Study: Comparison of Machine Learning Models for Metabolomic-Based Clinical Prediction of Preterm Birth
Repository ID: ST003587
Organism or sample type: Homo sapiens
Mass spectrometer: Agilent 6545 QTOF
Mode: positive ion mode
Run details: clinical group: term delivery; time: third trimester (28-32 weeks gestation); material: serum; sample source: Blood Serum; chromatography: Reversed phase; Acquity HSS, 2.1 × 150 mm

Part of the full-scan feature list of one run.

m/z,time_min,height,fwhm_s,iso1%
293.090,1.82,6.7e2,6,-
216.126,1.82,5.6e2,9,-
203.139,1.83,1.6e3,6,-
141.958,1.84,3.7e3,102,-
141.049,1.84,5.9e2,7,-
151.096,1.85,3.0e3,6,-
201.073,1.85,1.5e3,17,-
168.123,1.85,6.7e2,6,-
189.052,1.85,9.4e2,7,-
95.026,1.87,2.4e3,7,-
125.068,1.87,8.2e2,7,-
103.086,1.87,1.1e3,4,-
303.035,1.87,5.4e2,12,-
113.031,1.88,5.4e2,9,-
143.067,1.89,4.0e3,6,-
255.084,1.89,1.9e3,7,-
77.513,1.89,6.2e2,37,-
259.078,1.90,1.6e3,7,-
275.109,1.90,1.4e3,8,-
157.047,1.91,1.4e3,6,-
314.121,1.91,1.0e3,7,-
217.098,1.91,8.8e2,10,-
105.935,1.91,5.6e2,56,-
235.035,1.92,3.1e3,4,-
187.057,1.92,1.5e3,7,-
210.074,1.92,1.9e3,7,-
116.016,1.92,9.7e2,6,-
293.147,1.93,2.1e3,6,-
196.095,1.93,3.1e3,6,10
269.185,1.94,1.6e3,7,21
291.168,1.94,6.5e2,6,-
171.020,1.94,2.0e3,7,-
269.113,1.95,6.7e2,8,-
90.091,1.95,1.3e3,10,-
189.123,1.95,9.3e2,5,-
114.025,1.95,6.2e2,12,-
147.002,1.96,2.1e3,9,-
139.033,1.97,3.3e3,8,-
181.058,1.97,1.6e3,7,-
231.084,1.98,4.5e3,8,9
217.038,1.98,9.1e2,7,-
231.017,1.98,7.8e2,7,-
184.094,1.98,6.5e2,12,-
113.523,1.98,2.9e3,7,-
88.510,1.98,5.7e2,53,-
189.013,1.99,3.0e3,9,-
100.076,1.99,1.3e3,10,-
277.059,1.99,1.2e3,8,-
290.092,1.99,1.1e3,8,-
359.067,1.99,5.8e2,6,-
166.039,1.99,8.4e2,4,-
159.076,1.99,5.7e2,7,-
182.079,2.00,8.5e2,9,-
145.032,2.00,6.8e2,8,-
234.133,2.00,1.9e3,13,-
273.094,2.01,1.2e3,13,-
246.206,2.01,8.1e2,7,-
204.123,2.01,4.3e3,7,12
162.057,2.01,1.0e3,5,-
183.063,2.04,9.1e2,7,-
200.128,2.04,7.2e2,6,-
253.118,2.04,1.5e3,6,-
418.192,2.05,4.1e3,6,16
239.077,2.05,1.3e3,8,-
228.574,2.05,6.2e2,6,-
217.154,2.05,2.7e3,11,-
262.128,2.06,1.1e3,10,-
321.141,2.07,6.1e2,17,-
88.075,2.08,9.8e2,8,-
246.103,2.08,2.1e3,7,20
188.128,2.08,5.3e2,9,-
181.133,2.09,7.1e2,7,-
195.063,2.09,5.8e2,7,-
239.175,2.09,7.4e2,7,-
144.048,2.10,1.6e3,5,-
170.154,2.11,1.3e3,7,-
159.065,2.12,5.3e2,7,-
127.073,2.12,9.5e2,8,-
122.097,2.13,1.5e3,9,-
156.027,2.13,8.3e2,6,-
189.043,2.14,1.7e3,5,-
294.154,2.14,9.5e2,6,-
118.046,2.15,6.6e2,4,-
215.089,2.16,1.4e3,14,-
156.064,2.17,5.6e2,7,-
187.094,2.17,4.4e3,6,9
191.079,2.19,4.5e3,7,-
242.100,2.19,8.4e2,7,-
166.047,2.19,8.1e2,11,-
227.052,2.19,7.8e2,6,-
132.053,2.19,5.4e2,8,-
289.125,2.19,7.1e2,18,-
232.088,2.19,5.4e2,8,-
101.060,2.20,1.2e3,6,-
163.034,2.20,6.6e2,6,-
124.028,2.22,1.9e3,7,-
247.049,2.22,1.7e3,7,-
240.084,2.22,1.1e3,8,-
99.044,2.23,1.6e3,7,-
162.091,2.23,8.1e2,6,-
98.518,2.24,1.6e3,7,-
186.074,2.24,6.5e2,7,-
139.036,2.25,1.7e3,10,-
155.001,2.25,1.5e3,7,-
124.076,2.25,5.7e2,8,-
267.133,2.25,8.5e2,7,-
320.095,2.26,1.3e3,8,-
157.047,2.27,2.3e3,7,-
204.123,2.28,1.8e3,7,-
228.066,2.28,9.2e2,8,-
173.164,2.28,5.4e2,5,-
168.045,2.29,6.4e2,8,-
193.045,2.29,6.5e2,6,-
113.060,2.29,5.6e2,7,-
182.985,2.30,8.9e2,58,-
61.508,2.30,6.3e2,28,-
228.969,2.31,5.5e2,31,-
87.020,2.31,5.5e2,13,-
247.129,2.32,1.7e3,8,-
216.196,2.32,6.9e2,8,-
78.997,2.33,1.1e3,111,-
237.111,2.35,9.1e2,6,-
164.920,2.35,6.7e2,42,-
214.077,2.35,5.5e2,12,-
173.128,2.36,9.3e2,8,-
156.063,2.37,1.1e3,6,-
203.089,2.37,5.8e2,16,-
155.068,2.38,6.8e2,8,-
160.097,2.39,5.6e2,5,-
188.124,2.39,5.5e2,5,-
99.003,2.40,9.3e2,37,-
91.504,2.41,5.3e2,31,-
164.032,2.41,8.3e2,8,-
80.993,2.42,6.2e2,38,-
229.104,2.43,8.7e2,10,-
130.086,2.44,4.2e3,6,7
157.096,2.44,3.0e3,5,-
111.092,2.45,2.1e3,5,-
279.100,2.45,8.1e2,8,-
210.095,2.46,6.0e2,9,-
367.149,2.46,5.5e2,9,-
201.073,2.46,1.1e3,7,-
94.065,2.46,5.7e2,7,-
234.133,2.47,3.7e3,10,11
152.069,2.47,1.2e3,14,-
192.065,2.47,9.9e2,6,-
163.034,2.47,3.9e3,5,-
202.144,2.47,1.6e3,7,-
224.089,2.47,9.7e2,7,-
130.966,2.47,9.2e2,55,-
168.063,2.47,8.7e2,7,-
217.098,2.47,6.9e2,12,-
215.053,2.48,1.3e3,13,-
136.075,2.48,1.1e3,7,-
305.084,2.48,7.9e2,11,-
107.951,2.48,5.7e2,110,-
227.186,2.48,1.2e3,8,-
293.147,2.49,5.3e2,6,-
211.107,2.50,7.7e2,10,-
90.028,2.52,9.6e2,7,-
275.109,2.52,9.4e2,18,-
221.126,2.52,3.2e3,5,-
123.061,2.52,2.6e3,7,-
184.028,2.53,1.1e3,7,-
199.144,2.53,1.5e3,5,-
226.104,2.53,7.4e2,6,-
266.157,2.54,5.6e2,6,-
172.097,2.54,1.6e3,7,-
265.154,2.56,3.8e3,6,-
243.083,2.56,1.7e3,14,-
105.069,2.56,1.4e3,7,-
210.050,2.56,4.5e3,7,-
77.039,2.56,1.8e3,7,-
93.070,2.56,1.6e3,8,-
250.038,2.56,1.2e3,7,-
102.046,2.57,1.4e3,7,-
119.072,2.57,9.7e2,8,-
266.010,2.57,6.2e2,7,-
185.078,2.57,2.5e3,12,-
225.123,2.57,1.7e3,15,-
296.080,2.57,1.0e3,7,-
91.054,2.58,3.2e3,7,-
118.065,2.58,9.0e2,7,-
283.165,2.58,8.8e2,18,-
282.119,2.58,1.2e3,4,-
280.091,2.58,7.5e2,7,-
148.076,2.59,5.5e2,8,-
167.068,2.59,5.5e2,15,-
471.230,2.61,1.2e3,8,-
191.079,2.61,5.8e2,11,-
205.015,2.61,5.8e2,5,-
279.131,2.62,8.1e2,6,-
193.044,2.62,5.9e2,7,-
92.536,2.63,3.3e3,6,-
118.046,2.63,2.5e3,6,-
124.064,2.63,1.1e3,5,-
113.050,2.63,9.0e2,6,-
328.138,2.63,2.5e3,15,17
87.081,2.63,2.0e3,5,-
175.107,2.63,1.2e3,8,-
211.057,2.63,6.4e2,13,-
273.094,2.64,9.1e2,9,-
281.090,2.64,5.3e2,7,-
310.128,2.65,7.8e2,15,-
222.128,2.66,9.9e2,5,-
199.058,2.67,3.4e3,9,-
203.053,2.67,3.5e3,6,-
224.089,2.68,1.3e3,7,-
114.092,2.69,1.8e3,8,-
187.057,2.69,8.6e2,7,-
215.125,2.70,7.1e2,5,-
158.118,2.70,1.8e3,6,-
173.080,2.70,1.0e3,9,-
106.041,2.71,7.5e2,8,-
237.107,2.71,6.0e2,5,-
90.091,2.72,3.2e3,7,-
285.178,2.72,3.0e3,5,12
204.123,2.72,2.7e3,5,-
261.059,2.72,9.0e2,5,-
216.054,2.72,5.5e2,8,-
125.071,2.73,2.6e3,5,-
169.084,2.75,8.8e2,9,-
270.144,2.75,6.6e2,6,-
190.143,2.77,9.9e2,5,-
187.094,2.77,1.3e3,6,-
180.101,2.77,1.1e3,5,-
186.074,2.78,1.2e3,6,-
240.122,2.78,5.6e2,14,-
120.531,2.78,1.6e3,5,-
139.075,2.78,1.3e3,6,-
146.041,2.78,8.6e2,5,-
327.227,2.78,6.2e2,4,-
205.045,2.79,3.8e3,6,-
217.104,2.80,1.1e3,5,-
326.243,2.80,7.6e2,5,-
125.060,2.80,1.0e3,6,-
291.139,2.80,5.5e2,3,-
195.063,2.81,8.0e2,5,-
97.008,2.81,6.4e2,44,-
164.068,2.82,1.2e3,7,-
295.128,2.83,4.0e3,5,15
185.042,2.83,1.3e3,6,-
184.040,2.83,9.9e2,7,-
205.094,2.83,9.9e2,8,-
269.149,2.83,6.6e2,7,-
239.088,2.83,5.8e2,8,-
224.127,2.84,9.7e2,6,-
240.084,2.84,9.5e2,8,-
334.173,2.84,1.4e3,6,-
185.078,2.85,2.1e3,7,-
321.141,2.85,2.6e3,7,17
307.162,2.85,1.7e3,5,-
299.159,2.85,1.0e3,6,-
263.080,2.85,6.0e2,5,-
216.122,2.86,1.6e3,4,-
147.052,2.86,8.5e2,9,-
320.157,2.87,1.5e3,5,-
123.092,2.87,1.1e3,25,-
407.189,2.87,6.3e2,4,-
224.090,2.88,1.7e3,7,-
218.174,2.88,5.4e2,3,-
182.079,2.88,2.8e3,6,-
215.089,2.89,1.1e3,5,-
221.090,2.89,9.6e2,21,-
217.087,2.89,1.3e3,3,-
88.510,2.89,6.2e2,38,-
205.133,2.89,5.3e2,5,-
211.094,2.90,3.0e3,5,-
171.063,2.90,2.5e3,5,-
90.008,2.90,8.4e2,67,-
200.071,2.91,3.3e3,4,-
70.012,2.91,2.9e3,120,-
167.068,2.91,2.5e3,5,-
212.128,2.91,9.3e2,11,-
229.104,2.92,4.1e3,16,10
342.155,2.92,1.5e3,5,23
319.139,2.92,1.1e3,6,-
158.962,2.93,2.9e3,184,-
244.154,2.93,1.9e3,4,-
302.147,2.93,1.6e3,5,19
198.074,2.94,5.5e2,5,-
209.078,2.95,1.1e3,5,-
194.079,2.95,8.0e2,7,-
102.091,2.95,3.5e3,5,-
126.091,2.95,5.6e2,5,-
133.052,2.96,5.6e2,3,-
279.075,2.96,3.5e3,4,8
219.054,2.96,2.1e3,4,-
164.068,2.96,1.6e3,5,-
107.541,2.96,1.3e3,2,-
223.144,2.96,8.1e2,4,-
87.027,2.97,5.6e2,4,-
117.039,2.98,2.7e3,4,-
116.070,2.98,2.2e3,6,-
128.951,2.98,8.7e2,117,-
233.078,2.98,7.6e2,5,-
230.175,2.98,8.8e2,5,-
264.613,2.98,7.0e2,3,-
138.053,2.99,2.8e3,6,-
181.048,2.99,2.1e3,7,-
273.094,2.99,1.7e3,5,-
155.068,2.99,1.0e3,10,-
125.107,2.99,3.0e3,4,10
220.118,2.99,1.9e3,4,-
242.100,3.00,2.6e3,4,-
108.081,3.00,1.1e3,5,-
228.120,3.01,1.7e3,4,-
121.521,3.01,9.9e2,5,-
395.178,3.01,9.9e2,3,-
147.031,3.01,5.6e2,3,-
231.084,3.02,3.1e3,5,-
180.063,3.03,1.7e3,13,-
68.993,3.03,1.5e3,194,-
305.120,3.03,1.4e3,5,-
437.311,3.03,1.1e3,4,-
207.024,3.03,9.5e2,4,-
337.172,3.03,6.9e2,14,-
111.044,3.03,5.8e2,5,-
291.131,3.03,5.3e2,6,-
289.125,3.04,1.4e3,5,-
249.160,3.04,1.2e3,7,-
339.191,3.04,7.1e2,4,-
309.141,3.04,5.3e2,6,-
226.105,3.04,3.1e3,5,-
211.144,3.04,9.9e2,5,-
146.118,3.04,9.7e2,4,-
163.034,3.04,6.7e2,9,-
173.078,3.05,2.1e3,5,-
361.172,3.05,6.6e2,4,-
231.120,3.05,3.1e3,4,10
102.970,3.05,1.4e3,58,-
192.063,3.06,9.2e2,6,-
210.074,3.06,5.6e2,10,-
238.107,3.06,2.1e3,5,-
218.138,3.06,7.5e2,6,-
84.959,3.07,2.9e3,172,-
257.149,3.07,1.8e3,4,-
167.067,3.07,1.6e3,5,-
254.099,3.07,6.0e2,6,-
279.132,3.07,1.5e3,10,-
225.110,3.07,5.4e2,6,-
257.099,3.08,2.8e3,8,-
183.073,3.08,2.0e3,3,-
176.073,3.08,1.3e3,5,-
182.078,3.08,1.2e3,5,-
235.105,3.08,5.5e2,6,-
229.068,3.09,3.8e3,4,9
181.072,3.09,3.7e3,4,-
247.129,3.09,1.4e3,4,-
432.222,3.09,1.3e3,3,-
101.949,3.09,5.8e2,58,-
201.073,3.10,2.8e3,5,-
239.089,3.10,1.5e3,3,-
190.047,3.10,1.1e3,4,-
215.089,3.10,1.0e3,5,-
376.232,3.10,1.3e3,3,-
144.102,3.10,9.9e2,5,-
293.147,3.10,7.0e2,4,-
169.097,3.11,9.4e2,4,-
194.117,3.11,5.5e2,15,-
91.504,3.11,6.1e2,117,-
244.190,3.12,6.3e2,4,-
259.115,3.12,9.6e2,5,-
155.065,3.13,9.0e2,3,-
110.059,3.13,7.1e2,9,-
129.554,3.14,8.6e2,4,-
109.041,3.14,7.5e2,3,-
263.080,3.14,1.3e3,4,-
107.541,3.15,2.1e3,5,-
253.153,3.15,5.5e2,4,-
87.028,3.15,1.0e3,5,-
124.076,3.15,5.8e2,5,-
224.127,3.16,6.6e2,6,-
224.090,3.16,2.2e3,8,-
133.051,3.16,9.8e2,4,-
183.063,3.17,3.6e3,6,-
178.122,3.17,7.7e2,7,-
282.131,3.17,5.9e2,6,-
263.136,3.17,6.9e2,3,-
332.206,3.18,1.3e3,3,-
225.123,3.18,1.1e3,4,-
205.045,3.18,6.2e2,5,-
319.162,3.19,3.2e3,18,-
207.024,3.19,1.7e3,5,-
471.230,3.19,7.9e2,3,-
242.100,3.19,9.2e2,5,-
149.057,3.19,6.5e2,3,-
277.123,3.19,6.2e2,9,-
249.121,3.19,6.2e2,5,-
193.083,3.20,1.4e3,3,-
152.107,3.20,7.1e2,3,-
100.112,3.20,7.0e2,7,-
155.069,3.20,5.6e2,3,-
461.239,3.20,5.5e2,3,-
379.182,3.20,6.4e2,4,-
176.128,3.21,7.8e2,4,-
126.091,3.21,6.1e2,4,-
185.128,3.21,4.1e3,3,9
146.118,3.22,9.9e2,3,-
239.031,3.22,5.4e2,4,-
